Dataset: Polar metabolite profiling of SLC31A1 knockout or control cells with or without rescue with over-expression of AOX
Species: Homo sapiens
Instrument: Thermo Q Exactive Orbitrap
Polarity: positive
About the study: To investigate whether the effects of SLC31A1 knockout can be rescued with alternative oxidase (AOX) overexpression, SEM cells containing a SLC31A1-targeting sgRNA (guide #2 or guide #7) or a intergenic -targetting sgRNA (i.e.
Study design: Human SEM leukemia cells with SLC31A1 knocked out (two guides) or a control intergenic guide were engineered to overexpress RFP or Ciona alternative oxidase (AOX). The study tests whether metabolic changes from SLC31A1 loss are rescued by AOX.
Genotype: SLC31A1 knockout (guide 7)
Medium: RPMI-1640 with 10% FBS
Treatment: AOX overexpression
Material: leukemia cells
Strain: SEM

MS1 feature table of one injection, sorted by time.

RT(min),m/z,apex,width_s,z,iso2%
1.63,275.113,1.8e5,6,-,-
1.63,237.112,1.8e5,9,-,-
1.63,84.731,1.8e5,9,-,-
1.63,387.192,1.7e5,9,-,-
1.63,470.067,1.7e5,9,-,-
1.63,368.263,1.6e5,10,-,-
1.63,329.004,1.5e5,33,-,-
1.63,826.625,1.5e5,13,-,-
1.63,457.303,1.4e5,15,-,-
1.63,87.287,1.4e5,12,-,-
1.63,255.123,1.4e5,9,-,-
1.63,90.290,1.3e5,21,-,-
1.63,77.038,1.3e5,15,-,-
1.63,79.840,1.2e5,13,-,-
1.63,211.169,1.1e5,60,-,-
1.63,886.623,1.1e5,12,-,-
1.63,88.512,1.0e5,22,-,-
1.63,293.174,1.0e5,7,-,-
1.63,764.551,1.0e5,12,-,-
1.63,806.600,9.7e4,15,-,-
1.63,86.950,9.7e4,18,-,-
1.63,888.640,9.4e4,16,-,-
1.63,785.619,9.3e4,10,-,-
1.63,85.842,9.0e4,18,-,-
1.63,438.378,8.0e4,13,-,-
1.63,81.617,7.9e4,15,-,-
1.63,82.731,7.1e4,13,-,-
1.63,190.145,7.0e4,33,-,-
1.63,650.436,6.7e4,12,-,-
1.63,90.401,6.6e4,15,-,-
1.63,380.330,6.4e4,10,-,-
1.63,90.514,6.2e4,37,-,-
1.63,88.400,6.1e4,9,-,-
1.66,719.536,3.8e5,19,-,-
1.66,87.397,3.3e5,31,-,-
1.66,678.500,2.4e5,16,1,-
1.66,294.226,2.3e5,10,-,-
1.66,81.392,2.0e5,16,-,-
1.66,277.200,2.0e5,10,-,-
1.66,209.117,1.8e5,9,-,-
1.66,87.509,1.7e5,18,-,-
1.66,84.283,1.5e5,19,-,-
1.66,78.285,1.4e5,6,-,-
1.66,313.321,1.3e5,10,-,-
1.66,501.115,1.3e5,51,-,-
1.66,81.618,1.3e5,25,-,-
1.66,729.586,1.2e5,21,-,-
1.66,90.064,1.1e5,18,-,-
1.66,125.000,1.1e5,16,-,-
1.66,159.065,1.0e5,7,-,-
1.66,81.504,9.8e4,16,-,-
1.66,740.553,9.5e4,24,-,-
1.66,343.187,9.1e4,12,-,-
1.66,277.237,9.0e4,10,-,-
1.66,207.124,8.6e4,106,-,-
1.66,676.447,8.3e4,9,-,-
1.66,155.107,7.5e4,76,-,-
1.66,756.579,7.5e4,15,-,-
1.66,78.615,5.4e4,7,-,-
1.68,675.536,3.9e5,16,1,-
1.68,264.159,2.8e5,10,-,-
1.68,530.288,2.4e5,13,-,-
1.68,689.552,2.3e5,16,-,-
1.68,293.195,2.1e5,10,-,-
1.68,760.634,2.0e5,15,-,-
1.68,811.663,1.6e5,51,-,-
1.68,209.154,1.4e5,46,-,-
1.68,279.180,1.2e5,10,-,-
1.68,354.248,1.2e5,12,-,-
1.68,82.955,1.1e5,13,-,-
1.68,310.222,9.9e4,15,-,-
1.68,322.294,9.8e4,18,-,-
1.68,305.268,8.5e4,12,-,-
1.71,720.547,3.4e5,19,1,-
1.71,358.367,2.4e5,18,-,-
1.71,296.206,1.2e5,7,-,-
1.71,269.138,1.1e5,7,-,-
1.73,78.174,3.6e5,16,-,-
1.73,239.128,2.5e5,24,-,-
1.73,791.618,2.5e5,57,-,-
1.73,721.587,1.9e5,30,-,-
1.73,384.294,1.4e5,12,-,-
1.73,123.080,1.3e5,51,-,-
1.73,193.159,9.8e4,43,-,-
1.73,200.165,9.5e4,99,-,-
1.73,316.211,8.6e4,7,-,-
1.73,92.732,7.0e4,10,-,-
1.73,424.026,6.6e4,24,-,-
1.76,309.226,3.9e5,22,-,-
1.76,731.601,2.1e5,45,-,-
1.76,78.285,1.5e5,13,-,-
1.76,326.253,1.4e5,12,-,-
1.76,508.375,1.3e5,12,-,-
1.76,482.323,1.3e5,15,-,-
1.76,179.126,9.9e4,91,-,-
1.76,866.654,9.5e4,55,-,-
1.76,330.336,9.1e4,18,-,-
1.76,154.990,7.9e4,15,-,-
1.76,272.222,6.5e4,33,-,-
1.76,235.154,6.3e4,21,-,-
1.78,295.211,1.8e5,27,-,-
1.78,717.586,1.0e5,27,-,-
1.78,207.159,9.8e4,39,-,-
1.78,380.166,8.7e4,66,-,-
1.78,312.237,8.4e4,12,-,-
1.78,310.110,6.2e4,65,-,-
1.81,522.355,3.8e5,12,-,-
1.81,510.391,1.4e5,12,-,-
1.81,802.623,1.2e5,58,-,-
1.81,810.674,7.4e4,31,-,-
1.83,365.300,6.8e4,27,-,-
1.83,139.075,6.1e4,49,-,-
1.86,105.033,2.1e5,10,-,-
1.86,337.102,9.8e4,42,-,-
1.86,564.356,7.5e4,12,-,-
1.86,814.553,7.1e4,25,-,-
1.86,608.387,4.8e4,9,-,-
1.88,476.305,1.7e5,12,-,-
1.88,274.274,1.0e5,34,-,-
1.88,728.553,9.4e4,31,-,-
1.88,482.360,8.4e4,16,-,-
1.88,162.038,7.4e4,24,-,-
1.88,785.645,6.9e4,36,-,-
1.88,443.039,5.8e4,10,-,-
1.88,83.617,5.2e4,25,-,-
1.90,87.623,3.6e5,6,-,-
1.90,758.593,1.2e5,25,-,-
1.90,520.333,9.0e4,13,-,-
1.90,281.139,7.4e4,37,-,-
1.90,463.364,4.9e4,13,-,-
1.93,432.279,1.6e5,22,-,-
1.93,702.533,1.6e5,28,-,-
1.93,378.986,1.1e5,21,-,-
1.93,285.094,1.0e5,58,-,-
1.93,373.232,7.8e4,24,-,-
1.93,278.094,7.5e4,25,-,-
1.95,87.734,1.7e5,35,-,-
1.95,776.602,1.2e5,28,-,-
1.95,487.099,1.0e5,30,-,-
1.95,972.726,9.0e4,33,1,-
1.95,776.636,8.0e4,63,-,-
1.95,733.585,6.7e4,30,-,-
1.95,788.684,5.2e4,7,-,-
1.95,329.243,4.9e4,24,-,-
1.95,286.248,4.8e4,12,-,-
1.95,354.336,4.8e4,7,-,-
1.95,300.289,4.8e4,13,-,-
1.95,95.060,4.6e4,16,-,-
1.98,473.082,1.4e5,34,-,-
1.98,356.013,1.2e5,28,-,-
1.98,256.227,4.7e4,19,-,-
2.00,217.107,6.1e4,66,-,-
2.00,153.091,5.5e4,7,-,-
2.00,826.661,5.3e4,41,-,-
2.00,237.112,4.8e4,12,-,-
2.03,252.060,6.5e4,10,-,-
2.03,175.148,6.3e4,39,-,-
2.03,195.138,5.8e4,19,-,-
2.03,203.062,5.6e4,12,-,-
2.03,240.196,5.1e4,13,-,-
2.05,352.131,1.2e5,40,-,-
2.05,749.613,1.0e5,63,-,-
2.05,731.573,7.4e4,52,-,-
2.05,177.074,7.4e4,43,-,-
2.05,255.159,5.0e4,13,-,-
2.08,250.063,1.5e5,24,-,-
2.08,163.133,1.2e5,52,-,-
2.08,276.107,5.1e4,15,-,-
2.10,270.170,6.8e4,42,-,-
2.10,183.102,5.5e4,22,-,-
2.10,297.134,4.3e4,9,-,-
2.13,198.185,1.8e5,28,-,-
2.13,648.625,7.1e4,46,-,-
2.13,163.148,6.9e4,24,-,-
2.15,775.633,3.3e5,63,-,-
2.15,380.036,2.3e5,25,1,-
2.15,237.170,2.0e5,30,-,-
2.15,388.253,1.8e5,28,-,-
2.15,309.126,1.8e5,30,-,-
2.15,180.102,1.5e5,29,-,-
2.15,216.196,1.3e5,34,-,-
2.15,343.294,1.1e5,24,-,-
2.15,517.121,9.6e4,23,-,-
2.15,208.170,9.1e4,39,-,-
2.15,450.320,8.1e4,10,-,-
2.15,144.138,6.7e4,88,-,-
2.15,220.133,6.3e4,10,-,-
2.15,241.170,6.2e4,21,-,-
2.15,468.973,5.8e4,22,-,-
2.15,518.005,5.3e4,7,-,-
2.18,230.175,1.9e5,17,-,-
2.18,236.047,1.4e5,18,-,-
2.18,180.175,1.2e5,25,-,-
2.18,817.645,1.2e5,49,-,-
2.18,516.008,1.2e5,12,-,-
2.18,451.061,7.7e4,12,-,-
2.18,270.103,7.2e4,25,-,-
2.18,186.149,6.2e4,20,-,-
2.18,258.170,6.2e4,54,-,-
2.18,136.112,5.8e4,84,-,-
